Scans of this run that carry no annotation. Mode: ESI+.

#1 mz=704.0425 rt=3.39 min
123.009 [6]
279.974 [6]
417.064 [5]
436.005 [8]
557.148 [5]
582.007 [6]
602.019 [20]
622.024 [7]
644.011 [100]
645.017 [16]

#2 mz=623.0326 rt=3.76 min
331.954 [13]
393.970 [24]
413.975 [15]
415.970 [14]
455.987 [20]
475.993 [23]
477.988 [39]
540.004 [100]
558.015 [35]
623.032 [91]

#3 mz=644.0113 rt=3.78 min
393.975 [8]
453.986 [11]
473.999 [8]
538.003 [9]
540.012 [11]
542.003 [8]
582.024 [19]
602.026 [54]
603.030 [22]
644.014 [100]

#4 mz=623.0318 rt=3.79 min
393.970 [18]
413.976 [14]
415.973 [15]
455.987 [19]
475.994 [21]
477.989 [40]
540.006 [97]
541.009 [12]
558.017 [34]
623.032 [100]

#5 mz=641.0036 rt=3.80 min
286.949 [8]
337.200 [11]
517.998 [19]
518.042 [12]
520.002 [8]
582.016 [15]
582.056 [9]
602.022 [100]
603.022 [19]
641.006 [23]

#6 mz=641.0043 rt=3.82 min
189.004 [5]
251.125 [7]
372.999 [5]
406.749 [4]
518.017 [5]
582.024 [7]
602.022 [100]
603.029 [18]
603.997 [5]
641.003 [8]

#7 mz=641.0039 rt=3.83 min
188.015 [4]
520.004 [5]
539.998 [9]
541.022 [4]
602.021 [100]
603.013 [10]
622.031 [7]

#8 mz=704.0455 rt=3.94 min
157.020 [7]
185.093 [10]
208.049 [7]
390.071 [6]
505.000 [6]
602.023 [25]
603.032 [6]
644.006 [100]
645.017 [23]
661.947 [6]

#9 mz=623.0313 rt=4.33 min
393.969 [26]
413.976 [15]
415.973 [14]
455.987 [22]
475.994 [24]
477.989 [41]
540.007 [100]
541.007 [12]
558.017 [36]
623.034 [87]

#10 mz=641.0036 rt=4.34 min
269.961 [7]
382.924 [9]
519.992 [8]
533.024 [8]
542.999 [7]
577.984 [7]
602.024 [100]
603.024 [21]
622.031 [8]
630.951 [9]

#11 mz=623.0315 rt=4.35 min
393.970 [22]
413.976 [14]
415.971 [14]
455.986 [20]
475.993 [22]
477.990 [40]
540.005 [100]
541.007 [11]
558.015 [34]
623.031 [95]

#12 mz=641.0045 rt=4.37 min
303.044 [6]
477.992 [6]
517.944 [7]
540.000 [7]
582.012 [10]
582.049 [9]
583.011 [8]
602.020 [100]
603.022 [17]
641.006 [24]

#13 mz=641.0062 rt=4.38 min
248.983 [10]
333.089 [9]
337.192 [9]
434.975 [8]
540.006 [9]
582.015 [8]
602.028 [100]
603.007 [11]
603.940 [8]
641.015 [22]

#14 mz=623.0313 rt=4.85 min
393.970 [22]
413.976 [15]
415.971 [16]
455.985 [19]
475.992 [23]
477.988 [41]
540.004 [100]
541.007 [12]
558.016 [34]
623.030 [93]

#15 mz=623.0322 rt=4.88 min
331.952 [13]
393.970 [22]
413.976 [15]
415.972 [15]
455.987 [20]
475.994 [23]
477.989 [39]
540.005 [100]
558.017 [33]
623.032 [82]

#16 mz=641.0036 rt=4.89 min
193.103 [8]
266.933 [9]
477.976 [8]
539.995 [12]
562.023 [10]
589.224 [10]
599.156 [9]
602.019 [100]
603.037 [16]
632.504 [11]

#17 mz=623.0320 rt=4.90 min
331.953 [12]
393.970 [25]
413.976 [14]
415.974 [14]
455.988 [20]
475.994 [25]
477.989 [42]
540.006 [100]
558.016 [36]
623.031 [86]

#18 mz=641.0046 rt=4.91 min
189.020 [13]
373.200 [9]
388.779 [13]
518.019 [11]
540.003 [13]
582.001 [10]
602.029 [100]
603.038 [47]
630.997 [9]
640.996 [26]

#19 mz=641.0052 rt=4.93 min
116.924 [13]
204.966 [12]
393.959 [14]
419.072 [12]
435.981 [10]
498.001 [11]
542.023 [10]
556.985 [12]
602.021 [100]
603.025 [31]

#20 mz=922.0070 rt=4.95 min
266.920 [5]
276.999 [5]
515.985 [6]
622.019 [11]
678.010 [5]
717.884 [6]
751.059 [5]
824.910 [5]
881.772 [5]
922.010 [100]

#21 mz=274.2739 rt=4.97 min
102.096 [13]
106.091 [12]
108.071 [6]
145.047 [7]
173.088 [5]
174.031 [5]
212.221 [6]
230.236 [7]
256.258 [16]
274.273 [100]

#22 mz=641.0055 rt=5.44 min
284.932 [24]
323.965 [17]
353.056 [14]
431.150 [13]
517.993 [12]
556.236 [12]
602.019 [100]
604.039 [16]

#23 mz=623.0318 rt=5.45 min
393.970 [22]
413.975 [15]
415.971 [16]
455.987 [22]
475.992 [23]
477.988 [39]
540.005 [100]
541.010 [12]
558.015 [37]
623.033 [97]

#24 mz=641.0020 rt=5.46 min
135.042 [17]
314.200 [18]
337.229 [18]
354.140 [16]
526.994 [19]
574.015 [18]
602.018 [100]

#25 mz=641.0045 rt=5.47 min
156.991 [15]
305.025 [11]
399.024 [11]
437.214 [13]
476.897 [14]
534.797 [12]
602.025 [100]
603.042 [11]

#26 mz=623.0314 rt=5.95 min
331.953 [12]
393.971 [20]
413.975 [13]
415.972 [16]
455.986 [19]
475.993 [23]
477.989 [41]
540.006 [100]
558.017 [33]
623.032 [91]

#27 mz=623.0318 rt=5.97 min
393.970 [20]
413.975 [13]
415.971 [14]
455.987 [20]
475.993 [22]
477.988 [41]
540.006 [100]
541.008 [13]
558.016 [34]
623.032 [95]

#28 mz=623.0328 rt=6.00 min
331.953 [16]
393.971 [23]
413.976 [13]
415.972 [13]
455.987 [22]
475.992 [24]
477.989 [44]
540.006 [100]
558.017 [32]
623.032 [89]

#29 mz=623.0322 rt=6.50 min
393.970 [25]
413.976 [17]
415.972 [15]
455.986 [20]
475.993 [23]
477.989 [40]
540.005 [100]
541.008 [12]
558.016 [34]
623.032 [90]

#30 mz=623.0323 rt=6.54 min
393.970 [25]
413.975 [15]
415.972 [14]
455.987 [19]
475.992 [24]
477.989 [40]
540.006 [100]
541.010 [12]
558.016 [35]
623.031 [89]

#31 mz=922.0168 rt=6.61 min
171.106 [8]
258.927 [8]
458.783 [6]
660.571 [6]
677.989 [8]
696.312 [6]
922.019 [100]

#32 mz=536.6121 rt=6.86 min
240.244 [2]
251.965 [2]
284.335 [8]
285.330 [4]
312.359 [2]
397.690 [2]
441.194 [2]
534.593 [3]
536.611 [100]

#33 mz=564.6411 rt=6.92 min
137.138 [8]
153.093 [6]
157.110 [8]
189.039 [6]
221.111 [5]
349.196 [5]
561.389 [5]
562.147 [5]
563.086 [5]
564.642 [100]

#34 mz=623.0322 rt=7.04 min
331.952 [14]
393.969 [22]
413.978 [16]
415.973 [16]
455.987 [22]
475.993 [27]
477.989 [36]
540.006 [100]
558.016 [39]
623.032 [99]

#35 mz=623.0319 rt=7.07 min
331.953 [13]
393.968 [23]
413.976 [14]
415.972 [14]
455.985 [22]
475.993 [26]
477.988 [38]
540.005 [98]
558.016 [34]
623.031 [100]

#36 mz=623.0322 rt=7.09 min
393.969 [24]
413.976 [16]
415.971 [16]
455.987 [21]
475.994 [22]
477.989 [37]
540.006 [100]
541.007 [11]
558.015 [36]
623.031 [90]

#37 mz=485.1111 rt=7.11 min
148.095 [4]
224.066 [6]
225.048 [11]
226.052 [9]
227.041 [18]
285.040 [4]
300.067 [6]
301.056 [21]
302.061 [6]
485.109 [100]

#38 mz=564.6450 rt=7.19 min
100.116 [4]
123.130 [4]
211.101 [3]
223.104 [3]
280.039 [4]
282.288 [7]
309.325 [4]
312.322 [4]
562.626 [12]
564.640 [100]

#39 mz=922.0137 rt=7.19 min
259.130 [6]
337.268 [7]
451.238 [5]
888.676 [7]
922.024 [100]

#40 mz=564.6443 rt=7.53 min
256.293 [1]
267.078 [1]
284.326 [2]
309.183 [1]
338.256 [2]
344.045 [1]
354.317 [1]
387.264 [1]
562.538 [2]
564.642 [100]

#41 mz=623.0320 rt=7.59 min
393.969 [21]
413.977 [18]
415.973 [14]
455.986 [25]
475.992 [26]
477.988 [41]
540.006 [100]
541.010 [15]
558.018 [36]
623.031 [94]

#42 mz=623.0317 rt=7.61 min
331.953 [13]
351.959 [11]
393.969 [26]
413.976 [15]
455.986 [23]
475.993 [25]
477.988 [45]
540.006 [100]
558.017 [36]
623.032 [83]

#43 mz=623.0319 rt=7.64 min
393.971 [21]
413.977 [13]
415.973 [13]
455.987 [23]
475.994 [24]
477.989 [41]
540.006 [100]
541.008 [12]
558.017 [34]
623.033 [90]

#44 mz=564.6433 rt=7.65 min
171.121 [2]
231.095 [2]
250.145 [1]
284.337 [3]
310.310 [2]
312.361 [3]
340.393 [1]
341.402 [2]
562.625 [2]
564.640 [100]

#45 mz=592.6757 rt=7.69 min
181.086 [1]
277.225 [1]
282.313 [1]
284.328 [3]
340.352 [1]
340.387 [3]
531.414 [1]
590.652 [3]
590.669 [3]
592.673 [100]

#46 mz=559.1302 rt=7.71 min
223.063 [8]
225.042 [8]
225.061 [8]
227.043 [7]
287.009 [6]
299.063 [7]
300.062 [7]
301.059 [10]
357.071 [7]
559.131 [100]

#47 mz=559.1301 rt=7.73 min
223.064 [8]
224.068 [6]
225.044 [15]
227.041 [11]
287.011 [9]
299.061 [13]
300.065 [6]
301.057 [14]
357.071 [15]
559.131 [100]

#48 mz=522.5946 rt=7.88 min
167.057 [4]
221.100 [4]
229.080 [4]
246.007 [4]
268.297 [7]
270.320 [6]
296.337 [5]
439.853 [4]
519.247 [5]
522.594 [100]

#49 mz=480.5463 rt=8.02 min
104.010 [8]
107.090 [7]
147.066 [6]
148.942 [7]
184.892 [14]
288.090 [7]
299.068 [8]
328.359 [8]
339.283 [6]
480.548 [100]

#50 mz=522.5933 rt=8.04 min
111.115 [5]
268.293 [5]
270.309 [5]
270.333 [6]
296.327 [8]
321.298 [4]
353.268 [5]
412.006 [4]
520.576 [13]
522.598 [100]

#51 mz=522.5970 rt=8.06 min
197.078 [4]
223.141 [5]
226.091 [4]
268.302 [14]
269.303 [5]
270.319 [5]
296.323 [8]
491.862 [5]
520.587 [7]
522.592 [100]

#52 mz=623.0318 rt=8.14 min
393.970 [28]
413.976 [17]
415.973 [17]
455.989 [21]
475.993 [25]
477.988 [38]
540.007 [100]
541.008 [14]
558.017 [31]
623.032 [94]

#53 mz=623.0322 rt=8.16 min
393.968 [24]
413.974 [17]
415.970 [14]
455.987 [19]
475.993 [25]
477.988 [42]
540.006 [100]
541.008 [13]
558.014 [33]
623.032 [94]

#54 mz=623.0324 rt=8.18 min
331.953 [16]
393.969 [23]
413.978 [13]
415.973 [17]
455.988 [24]
475.992 [19]
477.990 [38]
540.006 [99]
558.019 [31]
623.034 [100]

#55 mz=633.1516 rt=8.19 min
223.064 [14]
225.051 [8]
285.008 [14]
299.061 [9]
300.063 [13]
301.060 [13]
355.066 [8]
356.069 [12]
357.065 [19]
633.149 [100]

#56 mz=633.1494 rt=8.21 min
223.065 [14]
225.058 [8]
287.007 [10]
299.062 [9]
300.062 [8]
301.061 [10]
355.069 [10]
356.070 [8]
357.069 [20]
633.149 [100]

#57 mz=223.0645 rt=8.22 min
132.964 [28]
155.975 [22]
163.098 [25]
169.036 [52]
171.016 [43]
191.004 [76]
194.963 [21]
207.036 [100]
209.011 [99]
210.015 [25]

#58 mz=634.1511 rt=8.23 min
223.063 [12]
224.070 [11]
225.056 [14]
227.041 [7]
301.056 [9]
356.072 [10]
357.067 [18]
358.068 [10]
362.027 [8]
634.153 [100]

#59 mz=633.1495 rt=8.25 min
224.065 [8]
225.041 [28]
226.059 [8]
285.008 [12]
299.068 [8]
300.059 [17]
301.052 [8]
356.065 [15]
357.062 [25]
633.152 [100]

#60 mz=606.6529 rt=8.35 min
119.093 [4]
296.331 [10]
323.328 [9]
324.336 [6]
326.370 [4]
352.403 [9]
590.647 [4]
604.436 [4]
604.663 [6]
606.653 [100]

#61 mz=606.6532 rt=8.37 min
109.103 [4]
267.267 [9]
284.331 [5]
296.304 [4]
323.327 [11]
441.296 [4]
590.659 [6]
604.608 [4]
604.647 [7]
606.652 [100]

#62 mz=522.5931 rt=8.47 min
167.060 [9]
225.043 [34]
226.047 [14]
227.020 [8]
270.321 [9]
296.327 [11]
299.062 [23]
300.059 [14]
520.580 [14]
522.598 [100]

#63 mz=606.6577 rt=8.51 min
267.267 [9]
284.340 [5]
296.327 [13]
297.334 [4]
323.330 [9]
352.391 [11]
437.305 [3]
604.464 [3]
604.677 [8]
606.656 [100]

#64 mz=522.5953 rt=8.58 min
105.071 [3]
135.113 [3]
184.885 [3]
268.296 [13]
270.315 [14]
271.323 [4]
296.339 [6]
351.133 [3]
520.579 [8]
522.595 [100]

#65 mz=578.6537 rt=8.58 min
268.295 [15]
270.318 [16]
296.330 [11]
297.335 [8]
323.333 [14]
324.363 [11]
326.378 [24]
563.628 [8]
576.643 [10]
578.654 [100]

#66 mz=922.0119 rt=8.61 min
146.986 [9]
184.073 [7]
284.812 [9]
395.315 [8]
423.338 [7]
441.342 [8]
617.442 [7]
710.510 [10]
782.560 [7]
922.010 [100]

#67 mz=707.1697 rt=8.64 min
223.064 [10]
299.062 [10]
300.062 [8]
301.059 [8]
355.069 [11]
356.069 [9]
357.067 [16]
359.028 [9]
361.028 [10]
707.170 [100]

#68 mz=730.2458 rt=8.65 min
184.074 [47]
225.041 [14]
239.100 [14]
299.060 [12]
306.279 [28]
307.299 [12]
355.071 [30]
589.555 [100]
590.556 [40]
591.542 [14]

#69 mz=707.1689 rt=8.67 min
285.009 [12]
299.063 [16]
300.059 [10]
301.062 [15]
355.068 [14]
356.070 [14]
357.069 [20]
359.025 [12]
361.028 [14]
707.170 [100]

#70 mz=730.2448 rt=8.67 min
184.075 [16]
299.056 [6]
306.278 [6]
307.285 [4]
339.297 [4]
589.555 [100]
590.555 [37]
591.558 [9]

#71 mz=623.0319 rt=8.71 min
331.954 [13]
393.970 [19]
413.976 [16]
415.972 [12]
455.986 [18]
475.992 [22]
477.989 [38]
540.006 [100]
558.017 [35]
623.031 [92]

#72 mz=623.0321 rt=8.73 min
331.953 [12]
393.969 [22]
413.976 [15]
415.971 [16]
455.987 [20]
475.993 [23]
477.989 [42]
540.005 [100]
558.016 [34]
623.031 [95]

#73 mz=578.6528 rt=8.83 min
226.042 [9]
239.239 [8]
268.277 [17]
284.328 [10]
296.333 [21]
326.374 [13]
562.624 [13]
575.408 [9]
576.648 [22]
578.653 [100]

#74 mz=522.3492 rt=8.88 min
117.000 [31]
189.018 [26]
213.047 [27]
237.110 [34]
254.279 [27]
268.298 [45]
272.296 [21]
296.327 [44]
356.396 [22]
520.585 [100]

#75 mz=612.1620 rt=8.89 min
223.064 [87]
225.046 [53]
227.039 [21]
285.013 [31]
299.062 [100]
300.067 [27]
355.071 [79]
356.068 [27]
608.666 [23]
609.672 [36]

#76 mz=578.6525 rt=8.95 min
267.261 [11]
268.304 [12]
270.315 [15]
296.332 [12]
323.331 [9]
324.363 [16]
326.385 [9]
352.393 [10]
576.649 [24]
578.658 [100]

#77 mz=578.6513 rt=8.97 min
268.297 [12]
270.318 [15]
282.277 [8]
296.329 [14]
299.311 [7]
312.357 [8]
326.378 [9]
341.323 [7]
576.650 [23]
578.659 [100]

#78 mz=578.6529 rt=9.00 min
239.234 [10]
270.321 [19]
282.283 [24]
296.330 [13]
299.307 [10]
325.315 [9]
326.376 [17]
562.633 [9]
576.645 [26]
578.656 [100]

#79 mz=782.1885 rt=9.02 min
184.075 [11]
223.064 [6]
299.064 [7]
300.061 [6]
355.071 [10]
356.069 [10]
357.066 [15]
358.068 [6]
361.027 [7]
782.188 [100]

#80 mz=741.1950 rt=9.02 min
167.058 [49]
225.043 [23]
239.096 [36]
299.061 [100]
300.061 [26]
344.976 [16]
355.067 [14]
359.027 [53]
360.028 [14]
415.036 [21]

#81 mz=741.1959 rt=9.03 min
167.058 [43]
225.043 [24]
239.095 [35]
299.061 [100]
300.061 [22]
344.976 [18]
355.066 [14]
359.026 [55]
360.029 [14]
415.033 [19]

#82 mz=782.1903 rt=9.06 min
184.074 [100]
285.008 [7]
299.059 [15]
355.071 [16]
356.074 [13]
357.067 [21]
358.064 [9]
359.026 [7]
361.024 [8]
782.190 [84]

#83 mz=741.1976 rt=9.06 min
167.060 [51]
225.044 [37]
239.094 [23]
240.099 [16]
299.060 [100]
300.063 [26]
301.061 [13]
344.978 [16]
355.068 [17]
359.027 [62]

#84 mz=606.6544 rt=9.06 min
121.105 [4]
267.274 [7]
282.303 [5]
295.288 [4]
296.328 [14]
352.393 [11]
353.384 [5]
354.372 [7]
604.705 [4]
606.654 [100]

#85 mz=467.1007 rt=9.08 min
109.074 [8]
125.102 [6]
140.075 [9]
227.045 [9]
287.103 [6]
302.086 [6]
313.203 [6]
409.197 [6]
465.235 [8]
467.099 [100]

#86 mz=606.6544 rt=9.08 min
267.259 [8]
284.324 [4]
296.328 [14]
323.333 [5]
324.330 [4]
340.393 [3]
352.392 [6]
354.370 [3]
604.667 [8]
606.654 [100]

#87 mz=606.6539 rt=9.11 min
267.262 [6]
282.322 [4]
284.330 [7]
296.331 [8]
323.330 [4]
324.331 [3]
352.391 [6]
604.653 [3]
604.681 [4]
606.652 [100]

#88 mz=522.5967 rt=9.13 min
148.086 [5]
190.909 [6]
226.043 [5]
270.319 [8]
284.327 [4]
293.282 [5]
296.331 [12]
299.054 [6]
520.579 [10]
522.594 [100]

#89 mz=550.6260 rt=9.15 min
107.091 [5]
225.050 [6]
267.266 [13]
284.327 [5]
296.291 [6]
296.330 [41]
297.336 [20]
300.336 [9]
313.187 [7]
550.625 [100]

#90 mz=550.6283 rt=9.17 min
97.103 [6]
243.285 [5]
267.270 [11]
282.313 [6]
284.328 [6]
296.337 [39]
299.061 [5]
300.331 [5]
534.600 [5]
550.626 [100]

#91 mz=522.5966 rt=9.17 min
121.108 [4]
161.131 [4]
183.064 [5]
190.909 [5]
268.296 [9]
296.328 [9]
352.396 [4]
356.386 [6]
520.580 [14]
522.595 [100]

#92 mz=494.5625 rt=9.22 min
282.317 [10]
300.325 [100]
309.817 [7]
336.799 [7]
337.801 [11]
381.802 [27]
426.791 [20]
444.805 [8]
491.354 [7]
494.564 [91]

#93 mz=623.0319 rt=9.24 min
393.969 [22]
413.976 [13]
415.972 [15]
455.984 [21]
475.993 [22]
477.989 [37]
540.004 [96]
541.007 [12]
558.015 [31]
623.030 [100]

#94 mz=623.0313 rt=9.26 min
393.970 [23]
413.977 [14]
415.968 [19]
455.985 [26]
475.993 [21]
477.989 [51]
540.006 [100]
541.009 [17]
558.016 [33]
623.032 [99]

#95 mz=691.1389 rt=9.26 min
223.066 [9]
224.065 [8]
225.047 [8]
225.061 [10]
227.040 [9]
299.062 [14]
300.063 [8]
355.069 [7]
357.066 [10]
691.137 [100]

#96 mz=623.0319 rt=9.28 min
331.956 [14]
393.970 [23]
413.976 [15]
415.971 [14]
455.986 [21]
475.993 [25]
477.988 [41]
540.007 [100]
558.015 [35]
623.031 [100]

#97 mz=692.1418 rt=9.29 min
190.904 [23]
211.102 [13]
300.066 [24]
301.056 [18]
354.363 [13]
357.069 [18]
358.074 [15]
689.486 [16]
689.528 [12]
692.144 [100]

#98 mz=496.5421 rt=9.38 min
226.899 [11]
282.315 [9]
283.321 [7]
300.325 [100]
301.324 [17]
318.794 [9]
336.800 [15]
371.353 [7]
381.794 [14]
494.564 [71]

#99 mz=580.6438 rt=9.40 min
239.243 [9]
282.285 [9]
282.315 [8]
295.296 [8]
324.372 [12]
338.368 [8]
352.398 [11]
562.605 [8]
578.656 [100]
580.637 [52]

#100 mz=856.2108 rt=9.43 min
299.062 [13]
301.059 [9]
355.069 [21]
356.071 [19]
357.068 [27]
358.069 [10]
359.027 [10]
361.026 [11]
371.102 [9]
856.212 [100]

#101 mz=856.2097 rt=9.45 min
299.060 [13]
300.062 [9]
301.063 [9]
355.068 [26]
356.068 [20]
357.066 [25]
358.065 [9]
359.027 [12]
361.027 [10]
856.207 [100]

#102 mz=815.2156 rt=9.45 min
167.059 [40]
225.043 [34]
239.096 [82]
285.011 [27]
299.061 [100]
300.061 [17]
355.072 [100]
356.068 [23]
359.025 [36]
415.040 [19]

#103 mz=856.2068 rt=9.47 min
225.046 [17]
285.012 [19]
355.070 [30]
356.067 [25]
357.065 [23]
358.068 [18]
361.027 [25]
373.093 [17]
430.086 [15]
856.206 [100]

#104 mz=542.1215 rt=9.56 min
167.055 [4]
169.057 [5]
226.040 [4]
300.066 [5]
301.056 [7]
302.058 [4]
347.971 [3]
538.616 [12]
539.627 [18]
542.123 [100]

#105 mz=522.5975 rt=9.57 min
149.048 [17]
167.056 [35]
296.330 [15]
299.061 [43]
300.063 [42]
301.057 [63]
344.970 [18]
345.974 [16]
520.582 [15]
522.593 [100]

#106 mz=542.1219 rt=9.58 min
167.058 [5]
169.058 [3]
283.052 [2]
300.065 [5]
301.057 [4]
302.064 [4]
303.057 [3]
538.619 [8]
539.623 [8]
542.120 [100]

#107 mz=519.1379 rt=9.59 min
167.057 [33]
223.069 [13]
225.046 [24]
239.101 [13]
283.033 [17]
299.062 [100]
300.057 [20]
344.980 [22]
359.028 [17]
415.037 [18]

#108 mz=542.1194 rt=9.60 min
167.059 [7]
299.048 [7]
300.058 [8]
300.323 [6]
301.057 [18]
346.973 [7]
538.619 [36]
539.618 [30]
540.610 [7]
542.120 [100]

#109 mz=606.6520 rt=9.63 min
267.275 [7]
270.322 [6]
284.327 [5]
296.330 [10]
323.328 [13]
340.393 [6]
352.395 [10]
590.660 [6]
604.653 [6]
606.651 [100]

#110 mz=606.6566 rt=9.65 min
237.075 [5]
267.256 [5]
282.281 [4]
282.312 [8]
296.326 [9]
297.333 [4]
323.332 [12]
590.652 [10]
604.638 [6]
606.655 [100]

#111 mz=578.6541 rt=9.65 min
128.079 [7]
270.317 [22]
295.299 [11]
296.333 [8]
300.324 [12]
323.334 [8]
324.362 [14]
326.372 [7]
576.640 [17]
578.657 [100]

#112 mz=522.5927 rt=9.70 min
123.123 [5]
237.108 [6]
268.300 [20]
270.322 [16]
296.330 [11]
356.382 [15]
370.396 [5]
398.432 [5]
520.589 [9]
522.594 [100]

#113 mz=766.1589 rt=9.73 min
223.064 [15]
225.061 [17]
299.067 [16]
300.060 [8]
301.056 [15]
355.069 [6]
356.074 [10]
357.067 [16]
358.074 [6]
766.159 [100]

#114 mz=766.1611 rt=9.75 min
223.068 [23]
225.060 [15]
287.009 [15]
299.064 [21]
300.065 [11]
301.063 [18]
357.065 [14]
358.071 [14]
373.085 [20]
766.159 [100]

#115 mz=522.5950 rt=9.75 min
205.043 [4]
282.317 [8]
296.335 [4]
352.004 [4]
356.391 [5]
357.382 [5]
363.175 [4]
370.397 [8]
520.576 [4]
522.593 [100]

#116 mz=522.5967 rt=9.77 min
108.089 [5]
178.090 [5]
268.298 [12]
270.322 [8]
282.314 [5]
296.336 [8]
328.359 [7]
356.388 [9]
370.410 [5]
522.594 [100]

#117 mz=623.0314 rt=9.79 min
331.953 [17]
393.969 [23]
415.972 [16]
455.984 [18]
475.996 [21]
477.989 [33]
540.006 [100]
558.015 [41]
620.706 [31]
623.031 [93]

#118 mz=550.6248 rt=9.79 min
193.013 [9]
267.269 [10]
284.334 [12]
296.328 [42]
300.322 [15]
305.142 [11]
356.398 [9]
534.600 [11]
548.610 [12]
550.623 [100]

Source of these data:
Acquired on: impact
Sample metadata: run type: blank
Title: Trachymyrmex septentrionalis fungus garden colonized with Trichoderma sp JKS1879 JKS1921 and JKS1884
Tags: Fungus garden, Trichoderma
Repository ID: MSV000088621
